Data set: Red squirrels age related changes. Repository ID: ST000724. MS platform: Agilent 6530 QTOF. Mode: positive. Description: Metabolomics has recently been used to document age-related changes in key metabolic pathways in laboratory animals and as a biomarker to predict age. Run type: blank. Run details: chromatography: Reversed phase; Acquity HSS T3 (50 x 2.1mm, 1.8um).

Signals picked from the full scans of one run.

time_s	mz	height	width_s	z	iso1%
520	737.255	4.8e3	6	1	47
520	747.210	4.3e3	7	1	46
520	675.278	3.8e3	4	1	43
520	366.126	1.8e4	7	2	43
520	297.149	6.6e3	5	1	29
520	213.565	4.1e3	8	-	-
521	492.279	6.4e3	5	2	55
521	632.335	5.5e3	4	2	71
522	465.197	4.5e3	6	1	26
522	182.565	1.9e4	9	2	25
522	427.091	8.3e3	8	1	21
522	431.103	5.1e3	10	-	-
522	773.231	4.1e3	8	1	51
523	304.212	4.4e3	5	1	17
523	481.215	4.0e3	8	-	-
524	318.052	2.3e4	4	1	17
525	296.070	1.3e4	4	1	18
525	347.089	1.2e4	4	1	19
525	228.064	3.4e3	6	-	-
527	451.216	1.2e4	4	1	24
527	446.260	3.7e3	5	1	23
530	616.292	4.3e3	4	3	100
531	527.529	1.8e4	5	2	72
531	703.038	6.9e3	5	3	111
531	528.281	6.7e3	5	-	-
532	227.106	5.3e3	4	2	19
533	498.230	3.5e3	5	2	50
534	241.105	4.1e3	9	-	-
534	238.108	3.3e3	5	-	-
536	531.757	1.4e4	4	2	55
537	126.976	4.0e3	4	-	-
541	590.031	6.2e3	4	2	38
541	589.781	4.8e3	4	2	84
543	517.748	3.1e3	6	2	66
544	719.304	1.1e4	4	1	45
544	235.089	6.4e3	6	2	25
545	366.191	2.1e4	5	1	28
545	285.149	1.8e4	5	1	21
545	241.157	8.2e3	5	-	-
545	349.165	4.9e3	5	1	22
545	205.568	3.6e3	5	-	-
546	303.825	3.4e3	4	-	-
548	456.588	7.8e3	4	3	77
550	530.012	3.7e3	4	-	-
550	632.301	3.1e3	5	2	77
551	467.255	5.2e3	5	2	30
552	467.005	5.7e3	6	2	68
553	373.123	1.8e4	5	1	25
553	411.719	1.1e4	6	2	62
555	507.237	4.9e3	5	3	75
555	675.816	3.7e3	4	2	66
559	643.332	9.3e3	5	2	70
559	391.174	3.1e3	5	2	38
559	520.228	1.9e4	5	3	80
559	743.394	1.2e4	5	1	41
559	779.839	1.1e4	4	2	72
559	525.550	8.3e3	5	3	80
559	530.874	4.2e3	5	3	69
559	394.415	3.9e3	6	2	46
560	512.902	1.3e4	5	3	79
560	372.201	1.0e4	5	2	39
560	394.667	3.5e3	5	-	-
560	393.555	3.3e3	5	3	69
561	648.998	3.2e3	4	3	111
564	509.222	3.2e3	6	1	26
565	712.403	4.9e3	4	2	85
566	483.924	4.3e3	5	3	69
568	538.779	1.4e4	5	2	34
568	538.530	1.1e4	4	2	86
570	495.243	1.0e4	4	1	24
570	481.760	2.1e4	4	1	10
570	578.296	1.8e4	5	2	93
570	181.085	7.3e3	6	-	-
570	463.038	6.8e3	5	-	-
570	462.838	6.5e3	4	-	-
570	489.256	6.3e3	4	2	49
570	490.284	4.6e3	4	1	20
571	463.237	5.5e3	5	-	-
571	463.438	3.1e3	5	-	-
571	221.079	9.2e3	6	1	14
574	167.104	3.9e3	6	1	11
575	249.118	5.1e3	4	2	26
576	372.160	6.9e3	5	-	-
577	308.052	3.6e3	5	1	21
578	733.330	2.1e4	5	2	74
578	496.553	3.1e3	5	3	91
578	194.081	4.2e3	5	-	-
580	763.547	3.3e3	7	-	-
580	176.071	3.2e3	4	-	-
580	763.048	4.3e3	5	3	121
580	915.661	3.1e3	6	-	-
581	763.215	4.9e3	6	-	-
583	461.736	3.5e3	5	-	-
584	460.735	1.7e4	6	2	58
584	204.106	3.6e3	6	-	-
586	873.876	8.7e3	5	2	92
586	582.919	5.4e3	4	3	117
593	519.019	3.7e3	4	2	35
593	518.767	3.4e3	5	2	59
595	242.131	1.3e4	5	1	17
596	498.725	7.8e3	4	2	49
597	513.778	6.9e3	5	2	72
598	554.285	1.3e4	5	2	63
598	514.027	8.7e3	6	2	31
598	471.738	3.7e3	5	2	65
599	184.994	3.0e3	30	-	-
602	211.131	1.2e4	5	1	12
603	651.004	1.1e4	5	3	103
603	510.768	5.7e3	5	2	62
605	199.129	7.1e3	2	-	-
605	139.025	3.1e3	4	-	-
606	159.537	4.0e3	4	2	19
608	362.675	1.9e4	5	2	43
608	244.664	1.4e4	5	2	30
608	422.528	1.2e4	6	3	62
608	422.194	8.8e3	5	-	-
608	539.268	6.2e3	4	1	27
608	406.692	3.8e3	5	-	-
608	280.181	3.6e3	4	2	23
609	488.320	1.4e4	5	1	29
609	313.406	9.0e3	5	-	-
609	628.310	8.8e3	5	2	70
609	462.733	8.8e3	5	2	50
609	288.204	8.6e3	5	1	19
609	625.304	8.6e3	5	2	62
609	353.670	8.2e3	5	2	43
609	406.201	7.7e3	4	-	-
609	633.287	6.9e3	5	2	52
609	401.288	5.1e3	5	1	27
609	724.342	3.7e3	5	1	47
609	453.728	3.6e3	5	2	50
609	313.157	1.3e4	6	2	27
609	412.543	9.0e3	5	3	74
609	406.197	7.2e3	5	-	-
609	632.784	5.0e3	5	-	-
610	241.116	3.8e3	5	-	-
611	199.095	4.8e3	5	1	15
612	330.227	3.6e3	5	-	-
613	503.307	1.9e4	4	1	25
613	274.140	4.7e3	4	2	29
614	107.070	3.8e3	6	-	-
615	163.133	1.2e4	5	1	12
615	486.493	3.5e3	5	2	65
616	486.744	4.3e3	5	-	-
618	678.334	4.1e3	5	-	-
618	678.084	3.8e3	7	2	53
619	278.212	5.8e3	5	1	19
619	205.085	6.1e3	5	1	18
621	463.729	5.4e3	8	2	57
623	904.466	4.5e3	7	1	55
623	229.141	1.7e4	5	1	11
623	942.467	1.1e4	5	1	51
623	132.102	7.8e3	5	-	-
623	884.638	7.1e3	5	-	-
623	406.191	6.4e3	5	2	44
623	884.238	6.0e3	5	1	24
623	490.711	4.9e3	4	2	62
623	811.372	3.4e3	4	1	49
623	332.798	3.1e3	3	-	-
624	327.477	1.3e4	5	3	53
624	483.230	1.3e4	5	2	54
624	884.439	7.2e3	5	-	-
624	462.732	4.7e3	5	2	70
624	737.199	4.6e3	4	-	-
624	498.697	4.5e3	4	2	42
624	207.159	4.4e3	5	-	-
624	884.843	4.0e3	4	-	-
624	406.690	3.5e3	4	2	27
624	498.196	3.3e3	3	-	-
624	521.010	4.2e3	4	2	72
624	884.834	4.2e3	5	-	-
625	521.261	4.6e3	5	2	39
628	142.967	3.3e3	4	-	-
628	184.993	3.1e3	10	-	-
631	606.827	1.2e4	5	2	40
631	606.576	8.5e3	5	2	105
631	207.159	3.5e3	6	-	-
632	229.142	1.2e4	5	-	-
632	607.564	1.1e4	6	2	72
632	629.569	9.0e3	5	2	43
632	503.857	6.6e3	6	-	-
632	504.056	5.1e3	5	-	-
632	503.657	4.5e3	5	-	-
633	486.450	7.7e3	6	-	-
633	629.320	6.6e3	5	2	100
633	607.812	1.3e4	5	2	42
633	285.132	7.0e3	4	1	15
633	486.651	6.0e3	5	-	-
634	486.251	5.7e3	6	-	-
634	245.139	3.5e3	5	-	-
634	486.850	3.3e3	7	-	-
636	172.076	7.1e3	5	-	-
636	271.166	4.1e3	6	1	20
636	130.065	1.3e4	6	1	14
636	212.069	1.2e4	6	1	13
637	189.079	4.2e3	8	-	-
641	237.103	1.4e4	5	1	17
641	277.096	1.2e4	5	1	19
641	255.114	1.0e4	5	1	19
642	362.089	1.2e4	5	1	14
642	404.556	4.4e3	6	3	79
643	357.135	3.6e3	4	-	-
643	467.253	6.7e3	4	2	56
643	583.294	3.3e3	4	1	28
647	296.153	1.0e4	4	2	27
647	506.756	8.7e3	5	2	32
647	675.005	4.2e3	4	3	91
648	564.360	1.2e4	4	1	27
648	547.333	1.1e4	4	1	27
648	506.506	8.4e3	5	2	72
649	233.079	8.4e3	6	1	16
649	776.835	8.7e3	4	2	80
649	179.105	6.1e3	5	-	-
649	181.085	3.3e3	6	1	22
650	285.095	5.7e3	5	-	-
650	171.149	3.7e3	5	1	13
653	247.095	5.0e3	5	-	-
656	312.218	1.3e4	5	1	19
657	171.102	1.6e4	5	1	11
657	185.117	5.8e3	6	-	-
657	453.707	1.0e4	4	2	44
657	189.112	4.1e3	5	-	-
657	125.096	3.2e3	5	-	-
661	253.097	3.5e3	5	1	15
662	357.127	9.0e3	5	1	26
664	554.262	5.6e3	5	1	36
665	634.354	3.4e3	4	2	72
665	310.202	1.2e4	5	1	20
666	373.158	3.1e3	5	1	27
668	218.140	3.8e3	7	-	-
669	325.172	8.8e3	5	1	26
669	201.112	8.3e3	8	-	-
669	264.681	7.0e3	5	2	32
670	569.804	1.7e4	5	2	65
670	601.267	7.1e3	6	1	39
671	637.312	1.8e4	5	2	51
671	637.061	1.3e4	5	2	119
671	637.454	3.4e3	6	-	-
671	888.651	3.4e3	7	-	-
672	635.032	4.8e3	6	-	-
672	634.745	4.3e3	5	-	-
672	860.678	3.8e3	5	3	111
672	740.372	4.7e3	7	3	111
673	740.538	5.5e3	6	3	78
673	634.891	4.8e3	6	-	-
673	635.178	3.6e3	6	-	-
673	888.447	3.6e3	7	-	-
675	237.111	3.4e3	6	-	-
675	155.107	3.8e3	8	-	-
676	227.126	8.7e3	7	1	12
676	184.993	3.4e3	40	-	-
676	725.124	3.2e3	6	2	56
677	580.299	4.1e3	6	-	-
677	580.499	3.2e3	6	-	-
678	346.123	5.4e3	5	1	25
679	411.106	1.0e4	4	1	26
679	137.524	8.9e3	5	-	-
679	318.166	8.4e3	5	2	35
679	608.386	5.9e3	4	1	31
679	307.175	4.3e3	5	2	34
679	279.019	3.4e3	5	1	14
679	613.342	1.2e4	4	1	30
679	591.360	5.2e3	4	1	35
679	117.007	3.3e3	4	-	-
681	310.202	1.3e4	7	1	21
681	184.992	3.5e3	18	-	-
682	432.203	3.4e3	5	1	33
685	300.218	6.2e3	9	1	25
685	447.216	3.1e3	4	1	29
688	416.317	4.3e3	4	1	24
688	521.767	1.6e4	5	2	74
689	522.017	1.7e4	5	2	32
689	695.354	7.7e3	5	3	115
689	222.056	2.2e4	5	-	-
689	200.074	1.9e4	5	-	-
690	486.140	8.5e3	5	1	31
690	229.141	7.3e3	5	-	-
692	310.202	8.1e3	6	1	22
694	547.029	1.7e4	5	2	36
694	546.778	1.3e4	6	2	84
694	728.704	4.2e3	7	3	146
694	556.024	7.1e3	5	-	-
695	740.702	1.7e4	6	3	71
695	635.030	1.5e4	6	-	-
695	888.644	1.1e4	6	-	-
695	888.840	9.7e3	6	1	8
695	888.445	8.3e3	6	1	33
695	555.901	7.6e3	6	-	-
695	555.778	7.3e3	6	-	-
695	555.652	5.9e3	4	2	55
695	740.372	5.7e3	6	1	76
695	634.748	4.7e3	6	1	39
695	889.241	4.6e3	6	-	-
695	740.537	1.4e4	6	3	116
695	635.173	1.4e4	6	-	-
695	634.888	1.2e4	6	-	-
695	635.316	1.1e4	6	-	-
695	889.043	7.8e3	6	-	-
695	635.455	7.2e3	5	-	-
695	741.365	4.3e3	6	-	-
695	888.246	4.2e3	5	-	-
696	637.735	4.3e3	4	-	-
696	637.932	4.0e3	6	-	-
696	635.600	3.3e3	6	-	-
696	590.543	4.4e3	6	2	41
696	590.295	3.5e3	5	2	103
697	568.787	5.1e3	6	1	11
697	568.536	4.3e3	5	2	96
698	596.809	3.6e3	7	-	-
700	310.202	8.0e3	6	1	25
701	369.152	4.3e3	5	1	17
702	689.950	7.5e3	6	-	-
702	690.149	7.1e3	6	-	-
703	690.552	3.4e3	6	-	-
703	689.752	3.4e3	6	1	60
703	575.128	3.3e3	7	3	80
703	690.350	5.1e3	7	-	-
703	575.290	3.5e3	6	3	68
704	211.095	8.7e3	5	1	12
705	171.102	3.3e3	5	1	14
705	612.358	3.1e3	5	2	72
707	726.620	4.2e3	5	2	66
707	961.162	3.8e3	4	1	29
707	480.919	3.3e3	5	-	-
707	577.703	1.5e4	5	-	-
707	340.180	5.8e3	5	2	31
707	481.085	5.3e3	6	3	66
707	481.253	4.9e3	5	-	-
707	657.368	4.4e3	5	1	34
707	581.698	4.2e3	5	-	-
707	329.188	3.9e3	4	2	33
707	581.898	3.2e3	5	-	-
707	584.892	3.1e3	6	-	-
708	581.496	4.2e3	5	1	16
708	584.692	3.6e3	5	1	27
711	212.069	3.9e3	5	-	-
711	191.085	7.9e3	6	-	-
711	190.086	6.3e3	5	-	-
711	714.519	3.2e3	6	3	67
711	857.028	3.1e3	5	-	-
712	213.067	4.9e3	6	1	20
712	857.227	3.3e3	6	-	-
714	149.003	3.0e3	244	-	-
715	183.100	6.2e3	6	1	10
715	384.084	4.6e3	5	1	21
717	365.172	2.1e4	4	3	57
717	529.782	1.6e4	6	1	6
717	267.123	4.8e3	4	1	20
717	360.510	3.8e3	5	3	56
717	555.238	3.6e3	5	-	-
718	539.270	2.2e4	4	2	56
718	547.253	6.9e3	4	2	58
718	370.496	6.6e3	4	3	53
720	211.097	1.8e4	5	1	11
720	333.145	5.0e3	5	1	19
720	355.129	3.7e3	5	-	-
720	193.088	3.2e3	5	-	-
720	301.119	3.0e3	5	1	24
725	643.321	1.4e4	5	3	99
727	490.822	3.4e3	6	-	-
727	491.107	3.2e3	4	-	-
728	572.293	2.0e4	5	1	23
728	572.959	2.0e4	5	-	-
728	646.833	5.5e3	5	2	57
728	576.123	4.0e3	5	3	85
728	490.964	3.4e3	5	-	-
728	694.536	3.2e3	5	-	-
728	858.938	1.3e4	5	-	-
728	857.938	1.3e4	5	-	-
728	647.084	5.5e3	5	-	-
728	691.148	4.2e3	5	1	23
729	646.584	4.2e3	5	1	34
729	691.346	4.0e3	5	-	-
729	691.545	3.3e3	6	-	-
729	576.289	3.2e3	6	-	-
730	698.783	1.7e4	5	2	70
730	728.359	5.6e3	6	3	145
730	709.776	5.3e3	5	2	67
730	710.274	3.9e3	6	2	61
730	685.846	3.1e3	6	-	-
731	823.212	1.5e4	5	-	-
731	823.613	8.5e3	6	-	-
731	686.177	7.9e3	5	-	-
731	686.011	6.2e3	6	3	102
731	823.413	1.2e4	6	-	-
731	823.013	1.1e4	5	1	27
731	823.813	6.0e3	5	-	-
732	822.813	5.3e3	6	-	-
733	322.181	1.1e4	5	1	31
734	296.072	9.1e3	5	1	18
734	167.083	5.0e3	5	1	15
734	736.974	4.5e3	4	-	-
734	737.770	4.3e3	6	-	-
734	362.192	3.7e3	4	-	-
735	737.172	8.5e3	5	1	15
735	737.372	8.4e3	5	-	-
735	737.570	6.1e3	6	-	-
735	614.476	5.6e3	5	3	82
735	614.643	5.6e3	6	-	-
736	714.686	9.6e3	5	2	43
